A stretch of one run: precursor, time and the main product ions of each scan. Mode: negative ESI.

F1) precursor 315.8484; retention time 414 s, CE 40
strong (>30%): 202.0788 203.0870 201.0714
medium (5-30%): 159.8942 297.8386 116.9291
weak (<5%): 315.8482 279.8286 202.0581 189.9761 168.0042 101.1032 223.1869 55.0442 168.1334 221.1662

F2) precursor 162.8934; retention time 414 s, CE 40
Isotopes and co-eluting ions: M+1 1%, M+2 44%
strong (>30%): 162.8935
medium (5-30%): 145.8909
weak (<5%): 135.0428

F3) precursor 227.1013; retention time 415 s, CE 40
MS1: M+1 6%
strong (>30%): 203.0873 202.0788 145.0986 201.0718
weak (<5%): 105.0695

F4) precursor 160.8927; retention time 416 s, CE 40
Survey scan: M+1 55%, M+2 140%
strong (>30%): 160.8929
medium (5-30%): 143.8900
weak (<5%): 118.0163 69.0917 100.0237 135.9825

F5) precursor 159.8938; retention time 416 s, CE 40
strong (>30%): 159.8940
medium (5-30%): 133.0269 142.8913
weak (<5%): 66.0098 117.9295 59.9984 90.0101

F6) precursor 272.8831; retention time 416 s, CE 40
strong (>30%): 116.9286 202.0788
medium (5-30%): 203.0869 272.8834 201.0712
weak (<5%): 236.8627 254.8727 99.9257

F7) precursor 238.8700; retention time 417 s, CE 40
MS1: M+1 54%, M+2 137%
strong (>30%): 238.8705
medium (5-30%): 203.0870 202.0788 160.8931 201.0715
weak (<5%): 223.0285 196.9796 116.9285 202.0531 220.8623

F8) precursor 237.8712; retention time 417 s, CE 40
strong (>30%): 237.8714 203.0870 202.0788
medium (5-30%): 201.0715 159.8942 219.8605
weak (<5%): 117.9286 116.9288 195.9822 202.1030 219.0813 58.0177

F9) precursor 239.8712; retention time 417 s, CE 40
strong (>30%): 239.8716 202.0788 203.0869
medium (5-30%): 201.0714 161.8943 221.8608
weak (<5%): 201.0496 219.0826 126.9663

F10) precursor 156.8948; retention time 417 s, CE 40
strong (>30%): 156.8950
medium (5-30%): 59.0139 139.8922
weak (<5%): 112.9226

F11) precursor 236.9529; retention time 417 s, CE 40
strong (>30%): 116.9287 202.0788 203.0867 194.9819 201.0716
medium (5-30%): 158.8934 59.0138 218.8610
weak (<5%): 162.9157 78.9594 99.9257 177.9040 138.9878 58.9343

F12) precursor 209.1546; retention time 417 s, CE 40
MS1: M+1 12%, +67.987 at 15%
strong (>30%): 203.0870 202.0788 201.0714
medium (5-30%): 209.1551
weak (<5%): 201.0928 95.1266 196.8252 194.1902

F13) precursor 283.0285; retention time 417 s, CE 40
strong (>30%): 203.0870 202.0788 201.0712
medium (5-30%): 59.0139 201.0267 78.9592
weak (<5%): 159.0156 200.9565 54.0724

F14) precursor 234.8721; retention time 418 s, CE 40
strong (>30%): 234.8726 203.0873 202.0788
medium (5-30%): 201.0722 156.8951 59.0140
weak (<5%): 216.9115 114.9344 78.9593 216.8634 131.9731 217.8723

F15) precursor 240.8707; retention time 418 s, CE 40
strong (>30%): 240.8710
medium (5-30%): 202.0788 203.0873 162.8938 201.0715
weak (<5%): 202.0561 222.8598 197.1546 96.9701 147.1677

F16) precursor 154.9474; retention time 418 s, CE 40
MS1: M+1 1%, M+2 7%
strong (>30%): 148.4655 92.0667 67.1573 136.8341 63.6965

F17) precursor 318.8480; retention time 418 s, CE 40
strong (>30%): 203.0867 202.0788 201.0710
medium (5-30%): 162.8938 300.8380 282.8275
weak (<5%): 194.9816 181.9672 104.0386 257.1666

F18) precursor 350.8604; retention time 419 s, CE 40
strong (>30%): 203.0870 202.0788 116.9287 201.0719
medium (5-30%): 264.9070 230.9211 234.8712 162.8936 223.8672
weak (<5%): 85.0296 332.8526 268.8899 240.8725 122.8306

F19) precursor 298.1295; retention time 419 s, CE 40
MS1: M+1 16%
strong (>30%): 203.0867 202.0788 201.0714
medium (5-30%): 298.1298 124.0074
weak (<5%): 69.9332 86.8696 178.1576

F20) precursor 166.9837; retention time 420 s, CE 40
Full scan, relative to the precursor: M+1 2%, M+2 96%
strong (>30%): 166.9839 148.9732
medium (5-30%): 138.9529 120.9416
weak (<5%): 56.8989

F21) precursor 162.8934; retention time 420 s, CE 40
strong (>30%): 162.8937
medium (5-30%): 145.8908
weak (<5%): 66.0101 135.0431 76.0746

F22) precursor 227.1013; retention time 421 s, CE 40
strong (>30%): 202.0788 203.0871 145.0984 201.0716
weak (<5%): 59.0140 202.0572

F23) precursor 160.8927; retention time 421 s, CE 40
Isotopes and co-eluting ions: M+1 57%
strong (>30%): 160.8929
medium (5-30%): 66.0098 145.0273 118.0163 143.8905

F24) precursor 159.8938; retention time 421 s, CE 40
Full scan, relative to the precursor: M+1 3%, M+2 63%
strong (>30%): 159.8940 133.0269
medium (5-30%): 66.0101 117.9293 118.0165
weak (<5%): 142.8913 50.9476

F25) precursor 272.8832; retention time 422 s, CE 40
strong (>30%): 116.9287
medium (5-30%): 202.0788 203.0871 272.8834 201.0715
weak (<5%): 236.8619 254.8741 99.9262

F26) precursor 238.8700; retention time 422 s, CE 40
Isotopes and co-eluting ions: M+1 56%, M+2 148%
strong (>30%): 238.8702 203.0872 202.0788
medium (5-30%): 201.0715 160.8929 196.9796 223.0279
weak (<5%): 116.9288 118.9268 220.8611 59.0138 212.7639 57.9845

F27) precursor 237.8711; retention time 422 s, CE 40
strong (>30%): 237.8713 202.0788 203.0869
medium (5-30%): 201.0715 159.8941 117.9288 116.9288 219.8610 195.9829
weak (<5%): 194.0820 62.0871

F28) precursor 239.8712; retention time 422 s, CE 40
strong (>30%): 239.8713 203.0872 202.0788 201.0715
medium (5-30%): 161.8943 221.8611
weak (<5%): 224.0291 185.0458 168.0496

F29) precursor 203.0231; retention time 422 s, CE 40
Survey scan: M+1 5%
strong (>30%): 59.0138 201.0713
medium (5-30%): 203.0241
weak (<5%): 145.0989 98.9512

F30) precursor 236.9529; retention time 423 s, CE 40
strong (>30%): 116.9287 202.0788 203.0874 194.9818
medium (5-30%): 201.0718 59.0138 158.8935 78.9593
weak (<5%): 162.9165 138.9882 152.9717 177.9039 79.9576 100.9342 150.9926 80.9651 82.0257 114.9338

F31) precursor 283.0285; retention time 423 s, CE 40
strong (>30%): 202.0788 203.0869 201.0716 59.0139
medium (5-30%): 201.0263
weak (<5%): 78.9593 200.9555 270.6998

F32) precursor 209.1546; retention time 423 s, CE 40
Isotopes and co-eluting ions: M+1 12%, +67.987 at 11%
strong (>30%): 202.0788 203.0868 201.0711
medium (5-30%): 209.1546 202.0557
weak (<5%): 143.0881 134.9442 140.8195

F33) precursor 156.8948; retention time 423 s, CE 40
strong (>30%): 156.8951 59.0139
medium (5-30%): 112.9229
weak (<5%): 89.9631 114.9353

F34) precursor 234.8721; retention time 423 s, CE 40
strong (>30%): 234.8725 202.0788 203.0869
medium (5-30%): 201.0719 59.0139 156.8947 216.9116
weak (<5%): 114.9343 78.9591 146.9746

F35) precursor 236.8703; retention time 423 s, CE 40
strong (>30%): 116.9287 202.0788 203.0869 236.8706 194.9819 201.0712
medium (5-30%): 158.8932 59.0141
weak (<5%): 162.9158 176.9712 138.9876 78.9592 218.8615 99.9261 79.9574 147.0048 174.2223 152.9708

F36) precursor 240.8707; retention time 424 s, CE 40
strong (>30%): 240.8711 203.0874 202.0788
medium (5-30%): 201.0716 162.8938
weak (<5%): 197.1542 167.1885 221.2610 135.0134

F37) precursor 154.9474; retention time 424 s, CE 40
strong (>30%): 111.0904 110.7573 57.5162 99.8113 54.9024

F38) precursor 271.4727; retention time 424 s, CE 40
strong (>30%): 203.0872 202.0788 201.0715
medium (5-30%): 78.9592 114.9337
weak (<5%): 201.0246 202.0211

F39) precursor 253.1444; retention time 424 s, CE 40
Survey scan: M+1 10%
strong (>30%): 203.0869 202.0788 201.0712
medium (5-30%): 209.1559
weak (<5%): 158.1600

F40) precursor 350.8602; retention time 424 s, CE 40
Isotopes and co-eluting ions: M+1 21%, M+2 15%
strong (>30%): 203.0870 202.0788 116.9287 201.0718
weak (<5%): 264.9092 230.9184 285.8289 220.1620 194.9124 175.1931 273.2451 346.8321

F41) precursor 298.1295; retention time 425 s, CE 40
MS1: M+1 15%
strong (>30%): 202.0788 203.0870 201.0711
medium (5-30%): 298.1286
weak (<5%): 124.0074 151.0758 166.1442 84.8869 279.8315 241.2513

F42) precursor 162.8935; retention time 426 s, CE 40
strong (>30%): 162.8936
medium (5-30%): 145.8915
weak (<5%): 135.0432 66.0099 101.0426

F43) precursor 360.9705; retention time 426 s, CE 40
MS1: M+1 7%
strong (>30%): 202.0788 203.0871 201.0714
medium (5-30%): 78.9592 59.0141 360.9715 96.9700
weak (<5%): 342.9610 291.7970 85.9044 259.0238 178.9383 154.9218 271.9422 293.0379 262.8538 132.0314 304.2694

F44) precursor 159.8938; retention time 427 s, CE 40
strong (>30%): 159.8940 133.0272
medium (5-30%): 66.0100 117.9296 118.0169 142.8913

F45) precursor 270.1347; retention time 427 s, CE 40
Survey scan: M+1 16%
strong (>30%): 202.0788 203.0871 201.0714
medium (5-30%): 114.9343 270.1359
weak (<5%): 227.0700

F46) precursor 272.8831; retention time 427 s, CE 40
strong (>30%): 116.9286
medium (5-30%): 202.0788 203.0872 272.8837 201.0713
weak (<5%): 254.8732 78.9592 236.8623 99.9261

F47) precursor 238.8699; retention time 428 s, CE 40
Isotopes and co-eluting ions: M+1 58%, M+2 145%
strong (>30%): 238.8705 202.0788 203.0871 201.0715
medium (5-30%): 160.8931 223.0288 196.9801 220.8605
weak (<5%): 116.9288 118.9263 134.0228 168.1781

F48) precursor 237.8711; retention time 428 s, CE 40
strong (>30%): 237.8714 202.0788 203.0869 201.0717
medium (5-30%): 117.9289 159.8942 116.9285 195.9825 219.8616
weak (<5%): 64.8822

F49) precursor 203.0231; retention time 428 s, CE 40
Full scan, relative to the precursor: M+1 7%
strong (>30%): 59.0139 201.0716
medium (5-30%): 203.0246 159.0345
weak (<5%): 63.9509

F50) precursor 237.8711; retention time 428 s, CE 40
strong (>30%): 202.0788 203.0868 201.0714
medium (5-30%): 161.8949
weak (<5%): 151.1915

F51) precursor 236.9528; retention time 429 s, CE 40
strong (>30%): 116.9287 202.0788 203.0873 194.9821
medium (5-30%): 201.0716 138.9879 59.0140
weak (<5%): 158.8939 162.9165 78.9591 100.9343 99.9260 218.8612 56.0829 144.9052 79.9576

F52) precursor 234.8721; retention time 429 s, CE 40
strong (>30%): 202.0788 203.0874 234.8726 201.0714
medium (5-30%): 59.0139 156.8947 78.9592 114.9342 216.9099
weak (<5%): 63.9097 203.0522

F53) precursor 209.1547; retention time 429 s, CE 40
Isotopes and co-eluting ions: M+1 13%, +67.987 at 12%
strong (>30%): 202.0788 203.0872 201.0716
medium (5-30%): 209.1553
weak (<5%): 91.9731 165.9767 75.0106

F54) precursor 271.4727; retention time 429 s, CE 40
strong (>30%): 78.9591 202.0788 203.0868 201.0714
medium (5-30%): 114.9340 198.9057
weak (<5%): 175.9085

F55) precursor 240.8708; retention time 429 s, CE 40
strong (>30%): 240.8709 202.0788 203.0869 201.0714
medium (5-30%): 162.8935 222.8613
weak (<5%): 197.1541 78.9590 177.8764 133.9069 88.8680

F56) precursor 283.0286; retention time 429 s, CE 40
strong (>30%): 203.0871 202.0788 201.0713
medium (5-30%): 201.0260 59.0138 78.9592
weak (<5%): 153.9573 132.9725 273.1153

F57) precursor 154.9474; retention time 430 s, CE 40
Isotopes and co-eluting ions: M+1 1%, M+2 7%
strong (>30%): 123.4154 68.6934 54.3464 81.3880 124.3484 75.9298 109.2215 50.5315

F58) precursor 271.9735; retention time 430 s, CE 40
strong (>30%): 78.9592 202.0788 203.0874 201.0717
weak (<5%): 116.9292 55.9807

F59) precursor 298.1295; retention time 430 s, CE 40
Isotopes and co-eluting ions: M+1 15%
strong (>30%): 203.0868 202.0788 201.0712
medium (5-30%): 298.1303 202.1029 124.0077
weak (<5%): 279.8288

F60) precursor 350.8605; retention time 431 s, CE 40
strong (>30%): 203.0873 202.0788 116.9285 201.0714
medium (5-30%): 234.8733
weak (<5%): 78.9594

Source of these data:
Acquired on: Thermo Orbitrap Exploris 120
Run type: pooled QC
Sample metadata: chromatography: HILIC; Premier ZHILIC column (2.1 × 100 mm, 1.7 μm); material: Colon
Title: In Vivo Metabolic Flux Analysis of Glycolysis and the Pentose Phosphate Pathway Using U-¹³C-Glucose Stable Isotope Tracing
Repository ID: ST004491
